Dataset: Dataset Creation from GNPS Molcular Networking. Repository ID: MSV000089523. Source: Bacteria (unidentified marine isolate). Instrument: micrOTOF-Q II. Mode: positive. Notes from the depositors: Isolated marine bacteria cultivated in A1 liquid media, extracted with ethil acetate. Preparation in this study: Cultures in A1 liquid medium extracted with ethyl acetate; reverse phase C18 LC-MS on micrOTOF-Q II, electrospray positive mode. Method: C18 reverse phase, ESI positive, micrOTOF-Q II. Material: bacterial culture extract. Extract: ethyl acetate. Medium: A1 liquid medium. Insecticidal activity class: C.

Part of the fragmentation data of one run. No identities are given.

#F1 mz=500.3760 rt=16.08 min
strong (>30%): 117.0890 483.3544
medium (5-30%): 100.0847 115.0737 157.1186 175.1316 233.1801 251.1824 291.2125 292.2158 309.0472 309.2316 313.2047 337.1703 339.0089 349.3770 367.2726 368.0722 399.1830 425.3125 459.3771 467.1051 470.1241 473.2060 481.2407 484.3293 498.2754
weak (<5%): 99.0765 107.1059 118.0847 277.0985 348.1508 362.0976 384.1804 476.1679 481.7074

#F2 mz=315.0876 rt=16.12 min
strong (>30%): 97.0857 101.0580 124.0107 138.0937 263.0910 271.0912 279.2023 286.0526 298.1331 298.2850 299.0679 300.0443 300.1211 313.2109
medium (5-30%): 97.9993 145.0992 253.0994 253.7162 254.0173 257.0414 258.9848 265.0966 270.0605 272.2490 283.0512 284.0961 296.8103 297.1904 298.8222 303.0231 306.0452 309.9123 312.8200 313.1158

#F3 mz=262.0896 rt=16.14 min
strong (>30%): 126.0363
medium (5-30%): 95.0547 97.0062 99.0197 102.0919 106.0963 113.0313 128.0266
weak (<5%): 123.0753

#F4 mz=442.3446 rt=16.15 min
strong (>30%): 399.1691 400.1775 442.3404
medium (5-30%): 91.0515 147.0933 266.1773 314.1128 328.1903 355.1130 360.1583 368.1971 371.1586 385.1743 396.3430 401.1828 413.1881 427.1923 440.2515
weak (<5%): 113.0163 152.0559 267.1108 282.1723 285.0816 292.0820 295.1639 298.1505 318.0801 354.1897 356.1331 374.1055 378.1244 395.2748 404.1391 415.8420 438.2046 440.7204

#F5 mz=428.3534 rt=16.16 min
strong (>30%): 398.3402 428.3489
medium (5-30%): 91.0515 97.0264 105.0691 118.0426 120.0848 137.0455 197.0490 277.1054 288.1015 296.1303 307.1143 326.1379 333.2475 341.1680 346.0960 363.2276 378.1124 380.3216 384.1217 399.3333 403.1436 426.3315
weak (<5%): 98.0832 107.0673 124.0388 259.1163 273.1111 303.1605 309.1105 317.1664 323.0042 328.1104 347.2116 401.1975

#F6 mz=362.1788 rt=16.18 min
strong (>30%): 91.0492 123.0789 125.0233 154.0407 155.0726 315.1342 326.2202 343.1619 344.1345 345.1500 346.1448 347.1510 348.1858 360.2070
medium (5-30%): 102.0278 104.9352 108.0711 112.0329 144.1848 255.1798 257.1035 260.1188 261.0832 263.8425 299.1238 301.1499 327.2278 331.0794 339.7350 343.2676 346.2603 351.7119 359.9101

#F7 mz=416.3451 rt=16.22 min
strong (>30%): 416.3455
medium (5-30%): 130.0654 147.0895 302.0977 398.3520
weak (<5%): 95.0794 107.0827 124.1111 131.0780 148.1137 162.1335 185.0680 263.0867 268.0734 270.0827 271.1173 297.1861 298.1477 314.1775 317.1744 319.1435 323.2000 328.0597 335.2710 358.0602 360.3085 369.2059 371.1393 373.0767 378.1853 380.2777 400.0984 400.4080 401.3813 414.1170 414.3471

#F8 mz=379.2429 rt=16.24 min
strong (>30%): 117.0693 263.0323 292.0299 325.2190 343.2253 346.0663 347.0199 348.0265 349.0153 361.2384 365.0288 377.1999
medium (5-30%): 93.0671 96.0400 112.0451 120.0393 131.0826 260.1224 269.1961 270.1834 276.1569 283.1799 291.0223 293.0436 307.2032 313.1226 316.2746 319.0392 323.1962 326.2424 342.2160 350.0246 359.1407 375.2473 377.2961 377.7050

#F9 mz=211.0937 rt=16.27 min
strong (>30%): 115.0537 140.0493
medium (5-30%): 116.0550 139.0523 141.0552 142.0635 168.0687 169.0772 211.0929
weak (<5%): 113.0376 114.0423 167.0628 170.0781 193.0790

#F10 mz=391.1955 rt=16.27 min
strong (>30%): 94.0552 105.0791 107.0394 110.1083 114.0916 117.0668 130.0655 147.0947 275.1303 277.0628 301.1080 303.0819 312.2236 345.1860 357.1717 361.0519 361.4329 365.1645 371.1691 372.2021 374.2579 376.2923 380.2889 389.1147 389.2699
medium (5-30%): 122.0522 253.0992 269.8406 291.1352 296.0237 332.0259 343.2638 352.1619 359.1067 360.0819 360.7352

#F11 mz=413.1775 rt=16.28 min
strong (>30%): 413.1812
medium (5-30%): 299.1114 309.1321 395.1852
weak (<5%): 95.0060 130.0645 132.0413 197.1158 254.2968 281.1768 282.1747 297.2030 307.0915 308.1057 308.9906 309.9426 311.0521 317.0956 322.6566 323.2305 330.1529 335.1555 336.2409 353.1834 354.1669 356.0956 359.2146 371.1479 379.9494 382.0732 384.2279 387.1083 396.3304 398.3451 399.1381 411.0135

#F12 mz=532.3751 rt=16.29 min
strong (>30%): 396.3347 397.3192
medium (5-30%): 98.0931 103.0484 112.0937 124.0758 147.0956 261.1020 272.0624 273.0812 277.1899 283.0640 284.0568 300.0786 311.1957 320.1971 334.1722 339.1540 340.1765 349.0753 355.2105 357.1344 367.2640 369.2376 371.2329 372.1086 379.2975 387.0317 398.3209 432.0908 450.0952 486.1554 514.2180 515.1506 529.3318 530.3767

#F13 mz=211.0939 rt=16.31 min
strong (>30%): 115.0544 140.0494
medium (5-30%): 116.0544 139.0535 141.0543 142.0634 167.0615 168.0693 169.0767 211.0935
weak (<5%): 113.0378 114.0423 117.0550 166.0632 170.0798 192.0723 193.0795

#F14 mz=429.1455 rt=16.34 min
strong (>30%): 105.0658 356.2531 382.3449
medium (5-30%): 91.0480 98.0934 121.0792 255.2225 265.0739 266.1290 279.1542 282.7914 293.2734 298.1684 315.0834 316.0755 324.0932 325.2687 336.0458 341.1257 350.1174 357.2464 374.2754 375.3091 381.2902 383.1569 383.3515 384.1835 388.2733 392.2054 397.2518 398.3377 410.3099 411.2691 412.2349 414.2590 427.2127

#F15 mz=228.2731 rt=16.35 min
strong (>30%): 115.0595 116.0529
medium (5-30%): 103.0691 104.0563 105.0248 114.8827 114.9864 122.0388 142.1590 144.0661 169.0726 175.0205 206.2199 211.0666

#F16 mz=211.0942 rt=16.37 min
strong (>30%): 115.0542 140.0493
medium (5-30%): 116.0542 139.0531 141.0543 142.0638 167.0611 168.0687 169.0773 211.0939
weak (<5%): 113.0385 114.0406 117.0564 166.0612 170.0801 192.0732 193.0799

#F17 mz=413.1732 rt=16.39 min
strong (>30%): 98.1020 105.0881 110.0918 119.0465 146.0963 147.1036 253.0778 265.1236 279.2027 280.1414 281.1451 284.1768 299.1161 299.2513 307.1092 312.1858 317.0727 332.1063 333.1581 342.2715 354.1530 356.1877 368.1196 369.1299 382.1620 382.3316 386.1588 394.2788 395.3444 397.1522 398.1587 411.2371
medium (5-30%): 109.0995 121.0931 300.1077 309.0958

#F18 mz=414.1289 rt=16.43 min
strong (>30%): 412.3474
medium (5-30%): 96.0851 108.1100 125.0982 137.0678 258.0996 280.0955 283.1143 287.0733 290.1608 294.0898 295.0831 298.0692 299.2009 302.0696 309.2586 310.0449 316.1847 319.1410 324.1112 329.1370 329.8381 332.1590 341.2019 342.1266 352.1460 356.1881 368.1797 371.0906 380.0530 381.1859 384.0853 397.2718 399.2035 399.3786 412.2087

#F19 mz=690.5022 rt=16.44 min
strong (>30%): 115.0738 307.2135 481.3291 511.7207 673.4804 674.4608
medium (5-30%): 145.1214 276.1550 283.0969 301.1396 303.1300 304.1092 305.1756 309.0829 313.1151 316.0928 319.2146 328.1720 337.1274 338.1319 351.1557 364.1895 372.2335 379.0911 400.1182 415.2930 418.1521 423.3027 427.2655 467.1737 482.3780 540.3713 615.5073 655.4380 673.2527 688.3674

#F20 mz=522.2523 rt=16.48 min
strong (>30%): 101.0584 270.0779 273.1425 288.0825 373.2660 520.1743 520.3555
medium (5-30%): 118.0635 121.0667 130.0606 187.0854 267.7892 277.0842 287.1748 289.1205 294.1351 298.1526 308.1220 311.0865 318.1315 330.1262 331.2107 332.2153 337.2528 377.1675 397.2570 403.0685 431.2550 437.1918 439.3479 458.1501 467.3469 476.2414 501.3546 505.3820 508.1776

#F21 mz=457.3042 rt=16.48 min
strong (>30%): 96.0398 97.0576 103.0489 106.0794 120.0798 147.0867 229.1187 272.1876 273.0714 275.1911 280.1392 281.1612 305.0719 308.1481 311.1065 312.1333 314.2253 325.0525 365.1283 372.0294 373.1768 395.1269 396.1209 403.2667 411.2605 415.1971 421.0900 423.3044 424.2363 428.2285 438.2520 439.2834 441.3806 444.1511 455.1725 455.2846

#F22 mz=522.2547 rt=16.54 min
strong (>30%): 101.0565 273.1395 287.1456 288.0834 305.1575 349.1487 373.1865 391.1951 519.3696 520.3344 522.2518
medium (5-30%): 115.0353 132.0764 187.0890 270.0767 285.1645 300.0880 315.1434 330.1338 334.1068 347.0769 363.1721 374.1988 397.2403 404.1125 408.2054 408.6848 411.1302 439.2910 446.1657 467.2909 479.2059 503.1081 503.2108 506.2236 520.2258

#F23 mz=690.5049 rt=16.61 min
strong (>30%): 307.2160 365.2531 673.4689 674.4819 690.5143
medium (5-30%): 97.0699 113.0562 249.2087 282.1989 287.1630 308.2303 314.0589 324.1747 334.1789 359.1102 365.4027 371.1684 381.2497 383.1890 419.2337 423.2963 424.2922 425.2987 445.2334 463.2050 463.3071 481.3427 515.3776 539.3813 672.4807 675.4492 675.6246 683.1785
weak (<5%): 281.1752 459.3908 482.4953

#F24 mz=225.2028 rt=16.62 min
strong (>30%): 100.1080
medium (5-30%): 101.1111 143.1148
weak (<5%): 109.0096 115.0497 209.0942

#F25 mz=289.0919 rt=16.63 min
strong (>30%): 140.0506 289.0926
medium (5-30%): 112.0720 115.0486 132.0804 137.1052 141.0465
weak (<5%): 120.1414 128.8896 135.9450 168.0906 185.1244 275.1107 287.1997

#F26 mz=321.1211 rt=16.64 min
strong (>30%): 107.0509 117.0559 118.0631 121.0527 136.0570 144.0394 254.1295 280.0664 286.1802 302.0891 304.1920
medium (5-30%): 91.0544 96.0376 100.1273 102.0464 105.0476 108.0735 115.0409 116.0461 123.0725 130.0657 134.0565 253.8328 266.1531 286.3220 293.1293 303.1402 303.9442 304.1019 305.0287 305.2038 308.0714 311.2527 317.2226 319.1976
weak (<5%): 288.2150

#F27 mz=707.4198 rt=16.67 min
strong (>30%): 707.4133
medium (5-30%): 392.2880 438.3076 513.3459
weak (<5%): 98.0925 139.0613 267.1975 269.1674 287.0644 291.2416 309.1899 316.1348 328.2072 333.2310 363.1534 377.2592 378.2982 379.2705 393.2970 398.2473 414.1665 420.1306 458.1884 467.2101 514.3494 555.3449 573.3406 590.2773 656.5474 661.2958 690.2987 692.3802 693.3080 694.3239 705.2129 705.3679

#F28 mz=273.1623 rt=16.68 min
strong (>30%): 273.1584
medium (5-30%): 92.0490 102.0491 110.0796 120.0406 122.0647 131.0434 133.0763 155.0747 254.1064 258.1362
weak (<5%): 106.0686 121.0666 123.0831 127.1265 136.0899 145.9938 172.1338 191.0811 214.0991 256.1024 256.2040 257.9838 258.3097 258.7433 259.1172 265.7129 271.1295

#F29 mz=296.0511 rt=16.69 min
strong (>30%): 296.0491
medium (5-30%): 98.9851 117.0523 118.0731 120.0525 130.0270 133.0546 171.9893 196.0044 252.1421 261.1031 264.0837 265.0675 270.0573 277.1206 278.0350 279.0365 279.1567 294.2272
weak (<5%): 170.0966 224.9842 277.8536 294.0994

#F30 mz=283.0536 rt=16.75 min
strong (>30%): 283.0535
medium (5-30%): 106.0591 115.0474 120.0347 121.1081 154.0596 265.0407 268.2558 270.0402 281.1793
weak (<5%): 229.0610 248.0509 266.0602 266.8991 272.1114

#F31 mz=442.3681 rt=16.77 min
strong (>30%): 382.3413 442.3643
medium (5-30%): 98.0919 383.3474 440.3512
weak (<5%): 97.0631 103.0523 105.0733 109.0980 119.0873 127.0449 155.1040 262.0969 297.1129 301.1134 308.2146 312.1862 321.2696 325.0354 338.1372 359.2218 361.1420 373.3018 379.2567 380.3596 381.2845 383.1262 390.2513 395.2419 409.2726 419.0623 422.2686 422.3597 423.1868 424.1715 428.1826

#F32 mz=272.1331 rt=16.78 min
strong (>30%): 134.0935 141.0636 186.0365 254.1207 257.1346 270.2883
medium (5-30%): 98.0923 103.0539 105.0679 125.0596 130.0518 140.0443 143.9664 181.0624 240.1004 245.1275 255.1160 258.1525 270.1284
weak (<5%): 253.0689

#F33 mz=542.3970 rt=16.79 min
strong (>30%): 129.1187 139.0403 147.0839 157.1250 274.0695 279.0730 282.1900 284.1232 285.0910 288.0988 291.1824 293.0719 329.0676 334.1142 337.2374 342.2268 345.1041 347.2638 353.1483 354.1037 356.1251 379.1120 380.3286 387.2759 411.1126 426.0980 455.3372 460.2214 496.3075 502.1719 505.3425 521.3282 522.2934 524.1505 524.5270 540.3196

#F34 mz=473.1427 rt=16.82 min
strong (>30%): 107.0415 118.0576 121.0983 131.0673 139.0371 148.1053 248.0816 268.1219 286.1147 287.1405 306.1120 311.1357 338.0894 339.1394 342.1785 347.1012 357.0408 358.1451 360.2925 363.2918 371.1707 381.1510 385.0811 391.2879 397.2252 397.3445 429.1146 441.3139 450.2359 455.1341 455.3243 456.1424 457.1053 457.2330 469.2290 471.3190

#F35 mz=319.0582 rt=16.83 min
strong (>30%): 96.0798 213.0569 303.1194 304.0588 317.2438 319.0624
medium (5-30%): 91.0519 108.0375 115.0521 130.0619 141.0411 212.1553 257.0094 258.1371 277.1101 279.0676 286.0982 287.1331 299.1658 306.1000 307.0679 316.1077 317.1167
weak (<5%): 267.7389

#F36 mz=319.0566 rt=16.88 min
strong (>30%): 317.1718 319.0571
medium (5-30%): 91.0549 101.0539 103.0634 105.0689 121.0699 124.1006 151.0861 160.0675 167.0699 249.0794 259.0949 271.2830 272.1302 273.1321 275.1682 277.1132 279.0408 284.0915 284.9020 286.1655 289.0956 301.1712 303.1176 304.0319 304.9114 305.1298 316.9576
weak (<5%): 310.8584

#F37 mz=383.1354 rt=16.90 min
strong (>30%): 381.2860 383.1364
medium (5-30%): 95.0521 117.0907 133.1279 135.0485 135.1114 167.0711 247.0825 254.1208 268.1146 277.0909 278.1189 281.1712 283.1332 292.0873 295.7484 307.1644 308.1028 311.0510 319.2583 322.1115 324.1291 340.3114 342.1875 348.2147 349.1765 353.2027 355.2209 364.1672 366.1478 367.1475 381.1205
weak (<5%): 284.0804 287.0316 380.9546

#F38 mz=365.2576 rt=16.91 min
strong (>30%): 147.0918
medium (5-30%): 91.0512 105.0679 107.0847 119.0834 121.0998 133.0990 148.0981 161.1352 219.1833 268.1352 365.2582
weak (<5%): 106.0683 109.0667 120.0846 122.1076 123.0850 131.0755 132.0666 135.1132 145.0991 146.1015 203.1456

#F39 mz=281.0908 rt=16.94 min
strong (>30%): 140.0503 167.0657 249.0581 250.0601 281.0894
medium (5-30%): 91.0510 95.0025 103.0650 115.0520 149.0950 157.0658 166.0619 171.1000 185.1271 222.0932 252.1740 267.0527 268.0813 279.1020
weak (<5%): 91.1281 113.0300 186.0734 233.0441 248.8980 265.2483 271.2690 277.9044

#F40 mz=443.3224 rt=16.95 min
strong (>30%): 443.3250
medium (5-30%): 147.0927
weak (<5%): 91.0519 93.0610 97.0578 98.1029 109.0590 123.0802 148.0842 202.1037 264.1671 268.0941 269.0866 279.2245 280.1540 281.1915 284.1982 298.1879 299.1802 302.6755 308.0806 311.1859 313.1041 323.0580 336.1153 341.1726 343.1462 351.1588 373.2040 382.3559 401.3566 423.0767 423.1508 425.3252 426.3489 441.2956
